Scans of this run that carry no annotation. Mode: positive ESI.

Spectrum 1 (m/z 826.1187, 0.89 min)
622.029  100% | 188.070  25% | 623.032  16% | 205.097  12% | 189.074  3% | 624.035  2% | 146.060  2% | 206.099  2% | 373.135  1% | 244.094  1% | 540.005  1%

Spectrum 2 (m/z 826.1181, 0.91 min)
622.029  100% | 188.070  27% | 623.032  16% | 205.097  12% | 189.074  4% | 146.061  2% | 624.031  2% | 206.101  2% | 540.005  1%

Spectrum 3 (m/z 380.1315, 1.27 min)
302.099  100% | 194.068  22% | 245.078  13% | 303.101  12% | 348.106  12% | 275.089  6% | 222.062  4% | 217.083  3% | 164.056  3% | 195.070  3% | 221.080  3% | 246.077  3% | 182.094  3% | 137.047  2% | 220.083  2% | 244.166  2% | 349.106  2% | 196.083  2% | 136.083  2% | 150.058  2% | 120.080  1% | 167.079  1%

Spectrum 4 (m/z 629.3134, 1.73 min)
629.312  100% | 129.102  97% | 482.261  60% | 454.264  21% | 483.256  17% | 464.250  16% | 359.157  14% | 369.180  13% | 84.083  13% | 241.084  12% | 240.131  11% | 351.166  11% | 213.086  11% | 389.241  11% | 130.103  8% | 147.073  8% | 261.138  8% | 372.223  7% | 171.116  7% | 455.269  7% | 465.249  6% | 197.173  6%

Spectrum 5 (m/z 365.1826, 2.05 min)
124.087  100% | 136.076  88% | 227.114  56% | 119.048  20% | 281.124  18% | 183.150  16% | 356.157  16% | 91.055  15% | 235.117  14% | 70.066  10% | 147.045  9% | 338.144  9% | 125.091  7% | 263.115  6% | 137.078  6% | 264.100  6% | 86.098  6% | 180.077  5% | 152.081  5% | 253.130  5% | 228.118  4% | 321.119  4%

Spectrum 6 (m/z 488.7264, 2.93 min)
120.080  100% | 255.145  30% | 343.207  23% | 458.234  14% | 175.118  13% | 177.102  12% | 121.083  9% | 288.081  9% | 141.102  8% | 272.171  8% | 276.134  7% | 169.097  6% | 173.055  5% | 344.211  5% | 215.137  5% | 205.097  5% | 103.054  4% | 129.066  4% | 191.118  4% | 86.097  4% | 256.146  4% | 359.116  4%

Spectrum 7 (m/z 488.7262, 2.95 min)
120.080  100% | 255.144  26% | 343.207  22% | 169.096  21% | 141.101  19% | 458.235  14% | 175.118  12% | 177.101  12% | 121.084  10% | 337.186  9% | 288.083  9% | 272.171  8% | 129.102  7% | 276.134  6% | 129.066  6% | 70.066  6% | 173.053  5% | 240.133  5% | 359.120  5% | 266.149  5% | 205.096  5% | 256.145  5%

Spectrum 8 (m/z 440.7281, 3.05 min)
343.208  100% | 272.170  30% | 181.096  23% | 344.211  18% | 254.160  13% | 199.106  11% | 326.179  10% | 209.089  10% | 185.095  9% | 229.127  9% | 129.101  8% | 344.185  8% | 227.101  7% | 70.066  7% | 278.145  7% | 213.086  7% | 237.134  6% | 197.128  6% | 169.131  5% | 110.071  5% | 273.173  5% | 231.098  5%

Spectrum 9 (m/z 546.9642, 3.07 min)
344.143  100% | 201.123  53% | 229.117  39% | 86.096  25% | 345.147  18% | 169.096  16% | 141.101  13% | 429.232  11% | 231.059  11% | 203.137  10% | 337.186  10% | 183.111  6% | 202.125  6% | 186.085  6% | 272.157  5% | 316.148  5% | 457.228  5% | 230.120  5% | 315.128  4% | 411.221  4% | 240.132  4% | 203.065  4%

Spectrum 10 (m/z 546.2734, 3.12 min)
344.143  100% | 86.096  70% | 201.122  65% | 284.159  54% | 229.116  54% | 302.169  31% | 189.087  23% | 171.076  16% | 345.146  16% | 246.144  15% | 231.060  13% | 133.060  12% | 203.138  11% | 199.179  10% | 202.126  9% | 183.148  9% | 187.107  9% | 230.122  9% | 161.091  9% | 429.231  8% | 272.158  7% | 326.172  7%

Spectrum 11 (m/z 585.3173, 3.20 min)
326.167  100% | 213.084  95% | 185.090  51% | 260.157  45% | 147.074  45% | 86.096  30% | 439.250  24% | 196.058  19% | 327.170  19% | 585.318  15% | 298.173  13% | 130.048  11% | 214.087  11% | 308.157  10% | 183.147  10% | 211.141  9% | 171.074  7% | 261.160  6% | 440.253  6% | 411.255  6% | 199.178  6% | 186.093  5%

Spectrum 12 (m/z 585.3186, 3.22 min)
213.085  100% | 326.168  90% | 185.090  57% | 147.074  48% | 260.157  42% | 86.096  32% | 439.250  20% | 196.058  20% | 327.171  16% | 298.173  12% | 214.087  12% | 183.147  11% | 585.318  11% | 308.157  10% | 211.141  10% | 130.048  10% | 199.178  6% | 171.074  6% | 186.092  6% | 411.256  5% | 261.159  5% | 129.101  4%

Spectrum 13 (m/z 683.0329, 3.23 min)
169.095  100% | 337.184  90% | 141.100  67% | 240.131  50% | 505.271  43% | 266.146  31% | 448.243  29% | 673.361  26% | 309.189  19% | 338.186  19% | 364.200  18% | 311.168  17% | 532.287  16% | 506.274  16% | 448.744  16% | 408.220  15% | 630.338  14% | 434.235  12% | 170.098  11% | 674.360  11% | 323.204  11% | 579.646  10%

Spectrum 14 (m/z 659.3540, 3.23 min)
169.095  100% | 337.183  85% | 141.100  64% | 312.151  39% | 505.272  38% | 576.306  37% | 408.219  34% | 411.221  34% | 240.132  29% | 266.147  26% | 656.356  26% | 129.100  25% | 448.245  24% | 323.206  22% | 364.198  22% | 213.085  21% | 448.743  21% | 338.186  20% | 309.188  19% | 70.066  18% | 630.339  18% | 532.289  16%

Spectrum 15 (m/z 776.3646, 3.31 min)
346.124  100% | 217.081  76% | 530.245  75% | 776.363  58% | 157.133  49% | 344.179  41% | 185.128  32% | 272.159  30% | 383.188  29% | 643.324  27% | 401.200  26% | 459.205  25% | 347.126  24% | 512.236  23% | 417.161  21% | 531.252  20% | 502.248  18% | 376.171  18% | 358.157  18% | 774.380  17% | 259.090  16% | 189.087  16%

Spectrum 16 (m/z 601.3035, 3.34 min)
185.164  100% | 213.159  54% | 86.097  44% | 129.102  41% | 374.211  29% | 489.235  24% | 359.159  22% | 201.121  21% | 231.097  21% | 213.085  21% | 241.082  20% | 345.172  20% | 259.092  19% | 147.077  19% | 186.166  18% | 185.091  16% | 171.076  16% | 211.143  15% | 215.138  15% | 197.128  14% | 130.049  14% | 72.082  13%

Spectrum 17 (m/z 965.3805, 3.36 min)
393.175  100% | 965.380  44% | 394.178  24% | 573.212  17% | 508.201  16% | 212.102  14% | 345.103  9% | 296.123  8% | 376.149  7% | 430.192  6% | 948.356  5% | 458.186  5% | 574.215  5% | 555.202  5% | 509.203  5% | 784.306  4% | 460.129  4% | 395.181  3% | 949.360  3% | 230.077  3% | 279.097  2% | 328.112  2%

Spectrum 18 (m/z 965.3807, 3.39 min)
393.176  100% | 965.383  37% | 394.177  23% | 573.214  16% | 212.101  13% | 508.203  13% | 296.122  11% | 345.102  10% | 376.149  9% | 509.203  6% | 430.193  6% | 574.216  6% | 948.359  5% | 395.182  5% | 555.201  4% | 213.086  4% | 458.188  4% | 230.076  4% | 949.357  3% | 460.126  3% | 344.146  3% | 491.179  3%

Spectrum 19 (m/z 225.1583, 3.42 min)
225.159  100% | 111.091  100% | 110.083  12% | 109.077  7% | 137.105  6% | 112.094  5% | 179.152  4% | 70.066  4% | 123.091  3% | 223.183  3% | 138.127  3% | 95.060  3% | 177.136  2%

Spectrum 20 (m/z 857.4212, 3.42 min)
857.422  100% | 259.090  12% | 354.162  11% | 483.206  10% | 246.179  9% | 612.249  9% | 225.122  4% | 197.128  4% | 455.215  3% | 280.165  3% | 326.169  3% | 352.115  3% | 357.209  3% | 854.415  3% | 375.222  3% | 102.056  3% | 584.260  2% | 129.102  2% | 370.127  2% | 388.133  2% | 169.135  2% | 147.114  2%

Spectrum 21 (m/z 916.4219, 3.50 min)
684.281  100% | 342.128  61% | 916.422  61% | 797.364  57% | 685.283  37% | 441.197  33% | 798.369  26% | 585.212  20% | 673.337  19% | 457.154  18% | 554.279  16% | 567.202  15% | 227.101  14% | 627.260  13% | 413.202  12% | 666.270  12% | 343.134  9% | 556.222  9% | 470.187  9% | 442.197  8% | 674.341  8% | 686.286  8%

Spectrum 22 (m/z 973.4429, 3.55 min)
684.281  100% | 973.443  95% | 797.365  73% | 342.128  51% | 685.284  35% | 798.367  30% | 441.195  29% | 898.410  24% | 585.212  19% | 730.360  16% | 567.202  16% | 554.281  15% | 457.154  13% | 899.415  12% | 666.270  12% | 227.101  11% | 413.203  10% | 343.132  10% | 470.185  9% | 556.223  9% | 686.287  8% | 442.199  7%

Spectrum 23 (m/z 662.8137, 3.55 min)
288.118  100% | 230.076  25% | 213.086  20% | 343.160  14% | 185.091  12% | 289.121  10% | 270.141  10% | 380.143  10% | 129.101  9% | 444.210  8% | 86.096  8% | 187.107  6% | 621.327  6% | 270.108  6% | 417.196  6% | 401.201  6% | 202.081  5% | 251.102  5% | 258.144  5% | 240.135  5% | 215.137  5% | 223.105  4%

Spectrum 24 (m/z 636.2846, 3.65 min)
344.180  100% | 213.086  52% | 265.118  27% | 345.184  20% | 136.075  17% | 185.090  16% | 197.128  13% | 247.125  13% | 169.134  11% | 70.066  7% | 213.122  6% | 214.089  6% | 326.172  5% | 293.113  5% | 116.070  4% | 129.102  4% | 312.193  4% | 201.123  4% | 266.119  4% | 504.279  4% | 86.097  4% | 231.095  3%

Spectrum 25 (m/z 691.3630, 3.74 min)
351.201  100% | 379.196  60% | 252.133  58% | 298.138  50% | 143.117  44% | 397.207  44% | 691.364  32% | 268.165  25% | 510.289  24% | 352.205  23% | 209.091  22% | 169.096  21% | 295.164  19% | 492.280  17% | 199.106  17% | 280.127  16% | 227.101  16% | 369.214  15% | 380.199  15% | 213.158  11% | 181.097  11% | 398.210  10%

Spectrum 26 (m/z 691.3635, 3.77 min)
351.200  100% | 379.196  56% | 252.133  48% | 143.117  42% | 298.139  41% | 691.364  40% | 397.206  38% | 199.107  25% | 227.103  25% | 352.205  21% | 510.286  19% | 580.783  18% | 328.150  17% | 169.096  17% | 380.199  17% | 209.090  17% | 280.127  17% | 268.165  15% | 427.220  15% | 295.162  13% | 492.278  13% | 171.112  13%

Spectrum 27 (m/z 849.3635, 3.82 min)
244.092  100% | 343.160  61% | 587.229  39% | 216.097  27% | 344.147  26% | 700.312  24% | 472.203  22% | 849.362  21% | 245.078  14% | 229.117  12% | 588.232  12% | 701.317  9% | 201.123  9% | 358.160  9% | 672.317  9% | 507.211  8% | 326.134  8% | 473.201  8% | 226.082  7% | 846.396  7% | 263.141  7% | 199.070  6%

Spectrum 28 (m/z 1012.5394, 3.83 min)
1012.540  100% | 808.261  7% | 1010.475  6% | 1010.394  6% | 723.294  5% | 120.078  5% | 724.293  5% | 342.137  4% | 1009.462  4% | 1008.495  4% | 435.098  4% | 625.232  3% | 610.361  3% | 425.246  3% | 624.228  3% | 655.311  3% | 1008.452  3%

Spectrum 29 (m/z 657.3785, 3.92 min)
328.149  100% | 427.218  72% | 136.075  46% | 657.380  42% | 199.107  42% | 326.171  40% | 227.102  35% | 399.223  27% | 171.110  26% | 526.284  24% | 428.218  19% | 197.128  16% | 242.148  14% | 329.150  14% | 86.097  13% | 129.100  12% | 425.241  12% | 229.117  12% | 253.118  11% | 183.149  10% | 508.277  9% | 201.123  9%

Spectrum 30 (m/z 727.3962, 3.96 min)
407.227  100% | 425.238  85% | 187.143  37% | 408.230  34% | 520.311  31% | 580.781  29% | 426.241  25% | 324.191  25% | 215.138  24% | 724.418  22% | 303.167  21% | 197.128  21% | 190.079  18% | 86.097  18% | 326.170  17% | 120.080  14% | 581.279  13% | 286.177  13% | 272.159  12% | 133.060  12% | 521.312  12% | 439.251  11%

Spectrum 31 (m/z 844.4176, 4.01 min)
644.339  100% | 645.342  41% | 337.222  27% | 844.417  19% | 365.217  18% | 479.260  12% | 490.267  11% | 155.081  10% | 280.127  9% | 646.344  8% | 547.285  8% | 183.148  7% | 480.247  6% | 462.234  6% | 338.225  6% | 252.133  6% | 325.186  5% | 565.300  5% | 366.220  5% | 211.141  4% | 434.240  4% | 627.308  4%

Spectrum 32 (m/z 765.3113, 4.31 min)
469.138  100% | 487.147  66% | 386.100  65% | 229.064  38% | 257.058  38% | 582.223  31% | 187.143  20% | 470.137  19% | 488.150  19% | 459.153  16% | 215.137  13% | 387.103  12% | 583.225  12% | 443.128  12% | 442.129  11% | 310.139  9% | 600.232  9% | 471.138  9% | 358.106  9% | 489.150  8% | 423.132  8% | 765.311  7%

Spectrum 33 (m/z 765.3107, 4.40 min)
469.137  100% | 487.148  71% | 386.101  53% | 229.063  37% | 582.220  35% | 257.058  31% | 470.144  22% | 187.146  17% | 229.117  17% | 488.156  16% | 442.127  15% | 600.232  15% | 599.818  14% | 215.139  14% | 387.103  12% | 201.124  11% | 459.153  11% | 86.097  10% | 583.230  9% | 358.109  9% | 310.139  9% | 441.150  8%

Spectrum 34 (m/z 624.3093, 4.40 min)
622.028  100% | 540.005  11% | 477.988  4% | 558.016  3% | 475.993  2% | 393.971  2% | 413.976  2% | 455.986  2% | 415.972  2% | 541.005  1%

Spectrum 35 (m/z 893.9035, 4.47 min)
494.227  100% | 512.234  41% | 593.293  40% | 383.196  30% | 495.226  29% | 263.140  20% | 528.229  19% | 594.290  14% | 411.186  14% | 197.128  12% | 86.097  12% | 298.101  10% | 413.207  10% | 611.306  9% | 785.336  8% | 412.183  8% | 457.197  7% | 439.293  6% | 215.136  6% | 657.293  6% | 617.172  6% | 150.057  6%

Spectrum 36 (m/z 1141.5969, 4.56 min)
457.264  100% | 1141.598  83% | 685.339  50% | 572.290  32% | 328.187  31% | 458.268  23% | 1010.502  20% | 441.198  19% | 326.173  18% | 881.464  18% | 441.268  17% | 358.160  13% | 570.312  13% | 573.295  13% | 243.135  12% | 686.339  11% | 261.143  10% | 229.118  10% | 197.129  10% | 439.252  9% | 701.330  9% | 1011.508  9%

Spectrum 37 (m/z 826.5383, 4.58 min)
327.203  100% | 426.270  89% | 525.338  74% | 214.119  48% | 624.408  44% | 186.125  26% | 625.411  25% | 427.274  24% | 526.338  24% | 328.205  18% | 737.490  17% | 411.299  12% | 313.188  12% | 312.233  12% | 213.160  11% | 215.124  10% | 738.492  9% | 527.344  9% | 299.207  9% | 826.539  9% | 412.255  8% | 638.424  7%

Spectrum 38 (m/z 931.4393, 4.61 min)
342.238  100% | 590.210  93% | 443.139  79% | 931.440  61% | 562.213  41% | 591.212  30% | 211.143  26% | 328.114  26% | 444.143  22% | 343.243  21% | 489.307  20% | 183.148  19% | 213.087  15% | 563.223  15% | 800.340  11% | 572.195  11% | 425.127  10% | 913.434  10% | 687.258  10% | 475.188  9% | 801.349  8% | 592.218  8%

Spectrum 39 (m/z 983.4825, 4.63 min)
983.481  100% | 705.321  18% | 110.070  16% | 677.326  15% | 416.229  11% | 706.322  9% | 853.395  9% | 852.371  7% | 678.331  7% | 824.393  5% | 338.208  5% | 531.261  5% | 453.223  4% | 279.170  4% | 368.117  4% | 378.129  4% | 316.149  3% | 646.282  3% | 707.301  3% | 285.137  3% | 344.141  3% | 201.126  3%

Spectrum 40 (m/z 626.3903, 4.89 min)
623.029  100% | 624.033  31% | 541.009  13% | 622.025  5% | 394.977  3% | 477.003  3% | 393.966  3% | 559.007  3% | 542.009  2% | 478.993  2% | 477.976  2% | 331.948  2% | 456.992  2% | 540.004  2% | 543.222  2% | 475.997  2% | 86.099  2% | 373.966  2% | 415.970  2% | 455.986  2% | 353.955  1% | 183.152  1%

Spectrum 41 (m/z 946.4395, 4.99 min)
405.177  100% | 518.260  43% | 120.081  39% | 276.132  36% | 490.268  26% | 277.117  26% | 946.440  23% | 665.328  20% | 780.358  18% | 377.182  17% | 406.180  17% | 334.138  16% | 519.265  13% | 390.202  12% | 447.223  11% | 263.101  10% | 552.245  10% | 205.097  9% | 376.185  9% | 507.229  9% | 177.100  8% | 491.273  8%

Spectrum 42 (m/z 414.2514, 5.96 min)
219.175  100% | 196.083  20% | 220.178  16% | 169.072  9% | 203.146  8% | 372.159  3% | 221.180  2% | 197.086  2% | 204.149  1%

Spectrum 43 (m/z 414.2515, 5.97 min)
219.175  100% | 196.082  21% | 203.144  12% | 220.178  12% | 169.074  6% | 197.086  3% | 372.153  2% | 170.073  2% | 219.136  2%

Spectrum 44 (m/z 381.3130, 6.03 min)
381.313  100% | 363.301  18% | 195.188  17% | 265.194  9% | 247.178  6% | 364.304  5% | 283.205  3%

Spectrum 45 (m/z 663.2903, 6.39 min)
337.274  100% | 338.281  31% | 155.011  21% | 98.987  5% | 136.078  5% | 107.085  5% | 473.281  5% | 229.044  4%

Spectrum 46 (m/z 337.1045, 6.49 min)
195.187  100% | 111.092  70% | 337.107  64% | 319.271  51% | 239.175  50% | 221.163  46% | 196.187  29%

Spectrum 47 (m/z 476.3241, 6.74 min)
337.274  100% | 196.083  84% | 195.075  31% | 169.072  30% | 306.279  17% | 338.279  14% | 197.084  8% | 263.236  7% | 155.011  4% | 109.100  4% | 307.284  4% | 95.087  4% | 161.134  4% | 184.071  3% | 163.149  3% | 245.228  3% | 104.107  3% | 147.117  3% | 121.100  3% | 149.131  3% | 135.118  3% | 458.309  3%

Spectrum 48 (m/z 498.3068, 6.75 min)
457.232  100% | 217.056  31% | 337.274  28% | 458.238  16% | 361.273  13% | 439.221  13% | 195.004  8% | 120.967  8% | 218.063  7% | 473.196  7% | 377.263  7% | 196.083  6% | 184.076  4% | 330.281  4% | 440.228  4% | 495.359  3% | 474.201  3% | 119.085  3% | 338.279  3% | 145.999  2% | 496.339  2% | 359.256  2%

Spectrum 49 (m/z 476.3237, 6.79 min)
196.083  100% | 169.072  35% | 195.075  29% | 337.275  17% | 184.074  15% | 197.086  7% | 124.999  7% | 104.108  6% | 194.065  6% | 263.238  5% | 181.025  4% | 111.067  4% | 95.086  3% | 170.072  3% | 306.279  3% | 240.100  3% | 86.098  3% | 180.053  3% | 105.072  2% | 119.088  2% | 135.120  2% | 149.130  2%

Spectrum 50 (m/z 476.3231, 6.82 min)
196.083  100% | 169.073  39% | 195.075  32% | 184.073  17% | 308.294  12% | 337.273  11% | 197.086  9% | 245.226  8% | 125.001  6% | 104.108  5% | 139.060  5% | 111.067  5% | 313.275  4% | 133.102  4% | 95.085  4% | 240.103  3% | 83.084  3% | 97.103  3% | 137.130  3% | 194.065  3% | 161.133  3% | 338.282  3%

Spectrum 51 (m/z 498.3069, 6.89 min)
184.074  100% | 196.081  17% | 217.058  17% | 195.075  6% | 185.075  6% | 303.232  6% | 169.072  5% | 125.000  5% | 496.408  4% | 313.276  4% | 305.248  4% | 107.086  3% | 93.071  3% | 86.098  3% | 104.111  2% | 145.101  2% | 131.087  2% | 121.101  2% | 91.054  2% | 133.102  2% | 205.121  2% | 173.133  2%

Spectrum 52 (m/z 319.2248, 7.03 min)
319.225  100% | 317.206  5% | 317.296  5%

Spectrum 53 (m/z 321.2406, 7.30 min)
319.311  100% | 123.092  15% | 110.085  3% | 319.234  2% | 137.107  2%

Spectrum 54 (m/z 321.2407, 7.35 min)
319.311  100% | 123.092  19% | 137.108  6%

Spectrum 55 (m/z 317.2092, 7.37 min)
123.091  100% | 124.098  39%

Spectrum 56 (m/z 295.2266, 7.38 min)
293.295  100% | 186.221  42% | 158.190  40% | 109.101  10%

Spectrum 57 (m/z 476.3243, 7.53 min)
195.075  100% | 196.081  36% | 169.071  11% | 364.298  9% | 476.325  6% | 346.291  6% | 180.054  5% | 184.071  5% | 432.292  2%

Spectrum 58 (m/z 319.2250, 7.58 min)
319.225  100% | 319.309  15% | 319.174  3%

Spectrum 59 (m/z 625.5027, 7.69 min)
325.235  100% | 323.256  41% | 622.029  35% | 326.239  14% | 623.033  9% | 324.259  8% | 322.227  6% | 540.006  5% | 322.727  3% | 477.989  2% | 327.244  2% | 217.128  2% | 558.017  2% | 475.995  1% | 413.976  1% | 455.988  1% | 393.968  1%

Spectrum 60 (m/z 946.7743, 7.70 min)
345.238  100% | 641.468  22% | 346.240  15% | 357.233  12% | 642.471  12% | 325.236  6% | 643.469  5% | 375.239  4% | 339.220  4% | 343.220  4% | 644.014  4% | 347.243  2% | 640.497  2% | 358.235  2% | 340.223  2% | 323.253  2% | 645.509  2% | 344.230  1%

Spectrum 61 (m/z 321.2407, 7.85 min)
321.238  100% | 319.318  8%

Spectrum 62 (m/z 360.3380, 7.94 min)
360.338  100% | 110.084  33% | 109.077  11% | 111.092  5%

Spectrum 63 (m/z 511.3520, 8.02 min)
511.354  100% | 509.281  31% | 508.377  26% | 184.074  18% | 104.107  10% | 509.384  10% | 181.029  8% | 125.001  7% | 453.217  5% | 240.095  5% | 249.124  3%

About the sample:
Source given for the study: food metagenome
Instrument: maXis
Material: ground meat
Strain: conventional ground beef
Method: C18 RP-UHPLC, positive ESI, maXis Impact
Extract: ethanol-water (19:1)
Dataset: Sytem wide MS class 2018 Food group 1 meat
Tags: meat, food, GFOP
MassIVE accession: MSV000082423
